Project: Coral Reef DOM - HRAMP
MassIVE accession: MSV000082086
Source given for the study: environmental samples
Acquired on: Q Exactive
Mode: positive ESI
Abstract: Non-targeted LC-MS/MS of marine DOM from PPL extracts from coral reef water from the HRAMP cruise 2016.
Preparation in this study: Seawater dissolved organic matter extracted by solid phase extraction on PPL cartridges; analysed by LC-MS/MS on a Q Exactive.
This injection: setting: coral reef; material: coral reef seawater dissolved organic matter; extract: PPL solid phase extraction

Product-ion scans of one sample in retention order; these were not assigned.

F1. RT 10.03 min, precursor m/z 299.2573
<peaks>
81.0701 | 100
83.0857 | 73
85.1013 | 28
93.0700 | 19
95.0856 | 94
97.1013 | 75
105.0698 | 12
107.0855 | 24
109.1013 | 57
111.1168 | 35
119.0856 | 21
121.1012 | 23
123.1169 | 43
125.1325 | 12
133.1012 | 31
135.1168 | 15
137.0962 | 13
137.1326 | 21
141.1275 | 44
147.1169 | 23
149.1325 | 13
151.1119 | 13
155.1431 | 47
161.1326 | 22
163.1484 | 13
165.1275 | 14
175.1483 | 15
179.1434 | 12
189.1638 | 13
245.2264 | 54
253.2525 | 20
258.2789 | 53
263.2369 | 39
281.2470 | 21
282.2787 | 35
299.2565 | 33
</peaks>

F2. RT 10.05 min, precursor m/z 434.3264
<peaks>
112.1121 | 100
398.3061 | 4
416.3163 | 25
434.3268 | 67
</peaks>

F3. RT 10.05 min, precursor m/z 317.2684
<peaks>
79.0545 | 14
81.0701 | 94
83.0857 | 71
85.1012 | 10
91.0541 | 12
93.0700 | 13
95.0856 | 100
97.1013 | 74
105.0696 | 12
107.0855 | 35
109.1013 | 64
111.0805 | 10
111.1166 | 37
119.0857 | 30
121.1011 | 38
123.1168 | 39
133.1013 | 41
135.1167 | 25
137.0962 | 14
139.1121 | 11
141.1272 | 24
143.0860 | 11
145.1010 | 13
147.1172 | 41
149.1325 | 11
151.1119 | 12
155.1434 | 13
159.1167 | 13
161.1324 | 34
163.1484 | 13
179.1434 | 42
197.1328 | 14
245.2257 | 46
263.2373 | 28
271.2050 | 26
299.1993 | 32
</peaks>

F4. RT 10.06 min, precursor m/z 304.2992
<peaks>
91.0543 | 40
212.2374 | 25
304.2994 | 100
</peaks>

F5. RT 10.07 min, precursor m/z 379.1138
<peaks>
142.9387 | 32
311.1258 | 100
</peaks>

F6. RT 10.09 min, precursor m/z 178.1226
<peaks>
91.0543 | 12
119.0492 | 41
178.1227 | 100
</peaks>

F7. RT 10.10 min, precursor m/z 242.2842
<peaks>
85.1013 | 13
88.0758 | 1
200.2009 | 4
201.2044 | 17
242.2843 | 100
</peaks>

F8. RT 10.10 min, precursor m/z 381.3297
<peaks>
81.0700 | 1
113.0164 | 1
129.0479 | 12
131.0272 | 2
145.0429 | 14
147.0223 | 1
347.2881 | 2
363.3188 | 7
365.2989 | 3
381.3306 | 100
</peaks>

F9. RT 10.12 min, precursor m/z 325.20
<peaks>
78.0738 | 4
81.0700 | 10
83.0855 | 5
93.0702 | 7
95.0855 | 8
109.1012 | 9
111.0442 | 5
111.0804 | 7
121.1014 | 6
123.1166 | 8
125.0954 | 4
133.1013 | 6
135.0796 | 5
153.0553 | 6
161.1322 | 5
209.1174 | 92
237.1121 | 100
269.1387 | 15
293.1741 | 6
</peaks>

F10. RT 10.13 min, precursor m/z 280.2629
<peaks>
79.0543 | 13
81.0701 | 92
83.0857 | 50
91.0542 | 17
93.0700 | 21
95.0856 | 100
97.0650 | 13
97.1013 | 47
100.0757 | 15
105.0700 | 15
107.0855 | 24
109.1013 | 66
111.0803 | 12
114.0913 | 18
119.0854 | 20
121.1012 | 28
123.1169 | 32
128.1072 | 13
133.1010 | 36
135.1167 | 25
137.0960 | 10
137.1325 | 15
147.1169 | 32
149.1329 | 17
151.1118 | 10
151.1485 | 9
161.1324 | 21
163.1484 | 17
165.1639 | 12
175.1485 | 16
179.1797 | 14
189.1635 | 10
219.2107 | 10
245.2264 | 65
263.2368 | 71
280.2630 | 53
</peaks>

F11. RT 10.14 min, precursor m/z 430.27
<peaks>
90.9766 | 16
159.1165 | 5
371.7449 | 5
394.2927 | 100
410.0177 | 4
430.2687 | 52
</peaks>

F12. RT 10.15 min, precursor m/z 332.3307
<peaks>
91.0544 | 7
119.0856 | 100
212.2374 | 21
332.3324 | 58
</peaks>

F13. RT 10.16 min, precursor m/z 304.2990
<peaks>
91.0543 | 41
212.2374 | 23
304.2994 | 100
</peaks>

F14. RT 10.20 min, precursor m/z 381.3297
<peaks>
113.0167 | 1
129.0479 | 13
131.0272 | 2
145.0429 | 17
347.2885 | 2
363.3189 | 7
365.2972 | 3
381.3301 | 100
</peaks>

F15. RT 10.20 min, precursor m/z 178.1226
<peaks>
91.0543 | 13
119.0492 | 46
178.1227 | 100
</peaks>

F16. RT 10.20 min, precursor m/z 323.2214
<peaks>
81.0701 | 9
83.0859 | 4
93.0701 | 6
95.0856 | 9
95.9228 | 4
105.0699 | 7
107.0854 | 8
109.1011 | 18
119.0854 | 10
121.1013 | 8
133.1011 | 7
135.1161 | 5
137.0965 | 6
147.1173 | 4
149.0961 | 25
153.0914 | 5
163.1117 | 5
165.0909 | 7
189.1265 | 6
266.1539 | 4
291.1953 | 100
305.2101 | 8
305.2461 | 5
323.2194 | 43
</peaks>

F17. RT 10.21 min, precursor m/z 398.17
<peaks>
205.1220 | 8
318.2404 | 100
357.1475 | 49
357.2002 | 7
380.3169 | 19
</peaks>

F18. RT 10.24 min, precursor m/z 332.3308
<peaks>
91.0543 | 9
119.0856 | 100
212.2374 | 16
332.3314 | 69
</peaks>

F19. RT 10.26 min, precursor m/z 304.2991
<peaks>
91.0543 | 38
212.2374 | 24
304.2995 | 100
</peaks>

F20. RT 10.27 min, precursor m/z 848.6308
<peaks>
115.0752 | 17
117.0911 | 100
175.1330 | 39
233.1757 | 11
447.3465 | 6
</peaks>

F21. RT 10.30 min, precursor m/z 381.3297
<peaks>
113.0165 | 1
129.0479 | 14
131.0273 | 3
145.0428 | 18
147.0222 | 1
347.2882 | 2
363.3195 | 7
365.2981 | 4
381.3298 | 100
</peaks>

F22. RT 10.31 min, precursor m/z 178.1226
<peaks>
91.0543 | 12
119.0492 | 42
178.1226 | 100
</peaks>

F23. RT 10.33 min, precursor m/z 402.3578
<peaks>
283.2628 | 100
402.3572 | 24
</peaks>

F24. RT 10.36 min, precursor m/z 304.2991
<peaks>
91.0543 | 40
212.2373 | 23
304.2994 | 100
</peaks>

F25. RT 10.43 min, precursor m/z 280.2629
<peaks>
79.0544 | 14
81.0701 | 81
83.0857 | 49
86.0602 | 10
91.0543 | 15
93.0701 | 23
95.0856 | 100
97.0648 | 13
97.1012 | 47
100.0758 | 20
105.0700 | 18
107.0855 | 22
109.1013 | 76
111.0804 | 11
111.1167 | 10
114.0910 | 16
119.0855 | 24
121.1012 | 37
123.1168 | 36
126.0913 | 10
128.1074 | 15
133.1012 | 38
135.1168 | 20
137.1326 | 15
147.1168 | 27
149.1326 | 21
151.1481 | 10
161.1324 | 25
163.1481 | 15
165.1643 | 14
175.1489 | 14
179.1800 | 13
189.1637 | 11
245.2263 | 71
263.2368 | 69
280.2629 | 62
</peaks>

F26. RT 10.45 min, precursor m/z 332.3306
<peaks>
91.0543 | 37
119.0855 | 9
240.2686 | 22
332.3310 | 100
</peaks>

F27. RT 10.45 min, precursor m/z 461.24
<peaks>
251.0467 | 36
293.0569 | 100
307.1086 | 4
349.1203 | 64
405.1826 | 47
461.2423 | 5
</peaks>

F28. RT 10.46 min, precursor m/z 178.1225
<peaks>
91.0543 | 13
119.0492 | 44
178.1226 | 100
</peaks>

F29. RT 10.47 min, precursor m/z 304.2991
<peaks>
91.0543 | 36
212.2374 | 23
304.2994 | 100
</peaks>

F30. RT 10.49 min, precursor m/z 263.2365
<peaks>
79.0543 | 7
81.0701 | 61
83.0856 | 7
93.0700 | 6
95.0856 | 72
105.0696 | 7
107.0855 | 19
109.1014 | 45
119.0868 | 5
121.1013 | 23
123.1167 | 20
133.1013 | 21
135.1165 | 12
137.1322 | 7
147.1167 | 17
149.1323 | 10
161.1323 | 24
161.9611 | 5
163.1481 | 7
165.1633 | 7
175.1487 | 7
187.1477 | 10
189.1641 | 6
245.2262 | 45
263.2367 | 100
</peaks>

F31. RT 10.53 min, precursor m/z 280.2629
<peaks>
79.0544 | 10
81.0701 | 84
83.0857 | 49
91.0542 | 13
93.0701 | 22
95.0856 | 100
97.0650 | 14
97.1013 | 38
100.0759 | 16
105.0699 | 18
107.0856 | 21
109.1013 | 64
111.0804 | 11
111.1169 | 10
114.0915 | 15
119.0857 | 25
121.1012 | 29
123.1170 | 33
128.1070 | 10
133.1013 | 31
135.1170 | 20
137.1325 | 15
147.1170 | 28
149.1327 | 18
151.1119 | 8
151.1480 | 10
161.1327 | 24
163.1485 | 17
165.1641 | 14
175.1486 | 16
179.1796 | 16
189.1639 | 11
221.2267 | 8
245.2264 | 66
263.2370 | 66
280.2631 | 48
</peaks>

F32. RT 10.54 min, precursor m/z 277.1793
<peaks>
97.0650 | 4
119.0858 | 5
135.0805 | 4
143.0859 | 3
147.0804 | 6
161.0962 | 42
175.1121 | 3
179.1066 | 6
203.1432 | 74
217.1589 | 18
221.1174 | 34
235.1694 | 5
245.1544 | 6
277.1797 | 100
</peaks>

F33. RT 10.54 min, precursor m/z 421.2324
<peaks>
80.9481 | 7
90.9767 | 11
146.9819 | 30
158.9642 | 4
203.0442 | 5
216.9223 | 6
221.0550 | 10
226.9519 | 5
321.1077 | 1
321.1437 | 28
421.2327 | 100
</peaks>

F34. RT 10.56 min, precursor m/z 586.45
<peaks>
85.1014 | 19
87.0443 | 7
89.0598 | 100
117.0910 | 5
133.0860 | 63
177.1122 | 18
221.1381 | 5
243.2321 | 5
415.2546 | 6
447.3478 | 5
569.4293 | 8
</peaks>

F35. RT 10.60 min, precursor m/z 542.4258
<peaks>
85.1014 | 20
87.0442 | 5
89.0598 | 100
117.0912 | 6
133.0860 | 58
155.1792 | 4
177.1122 | 22
243.2323 | 6
371.2283 | 10
525.3992 | 12
</peaks>

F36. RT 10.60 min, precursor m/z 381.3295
<peaks>
113.0164 | 1
129.0479 | 13
131.0271 | 2
145.0429 | 16
147.0221 | 1
347.2877 | 2
363.3194 | 6
365.2984 | 3
381.3298 | 100
</peaks>

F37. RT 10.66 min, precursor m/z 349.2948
<peaks>
85.1013 | 18
89.0597 | 100
107.0701 | 7
133.0859 | 46
151.0963 | 5
177.1123 | 7
195.1227 | 40
</peaks>

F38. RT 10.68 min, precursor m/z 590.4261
<peaks>
85.1014 | 19
87.0442 | 24
89.0598 | 100
121.0647 | 32
131.0702 | 6
133.0860 | 68
147.0803 | 13
149.0957 | 5
165.0912 | 22
177.1120 | 26
209.1169 | 11
247.2056 | 27
291.2315 | 40
335.2597 | 7
447.2580 | 5
573.4012 | 21
</peaks>

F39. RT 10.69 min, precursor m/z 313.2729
<peaks>
81.0701 | 100
83.0857 | 80
85.1013 | 27
91.0543 | 16
93.0700 | 21
95.0856 | 87
97.1012 | 85
107.0854 | 34
109.1014 | 63
111.1171 | 42
119.0854 | 22
121.1013 | 21
123.1167 | 47
125.1324 | 17
133.1010 | 32
135.1169 | 21
137.0963 | 19
137.1326 | 19
141.1276 | 32
147.1168 | 23
149.1326 | 24
155.1434 | 53
161.1324 | 33
163.1482 | 9
165.1274 | 21
179.1795 | 9
184.8888 | 9
189.1639 | 19
193.1586 | 9
245.2263 | 68
253.2527 | 21
254.1400 | 16
263.2365 | 54
268.2633 | 31
281.2469 | 27
299.2569 | 49
</peaks>

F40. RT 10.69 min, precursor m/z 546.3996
<peaks>
85.1014 | 24
87.0441 | 16
89.0598 | 100
121.0650 | 32
133.0860 | 83
147.0801 | 5
149.0964 | 5
165.0915 | 27
177.1124 | 22
209.1171 | 12
247.2057 | 29
291.2314 | 41
335.2579 | 5
403.2332 | 19
528.4769 | 4
529.3702 | 25
546.3954 | 7
</peaks>
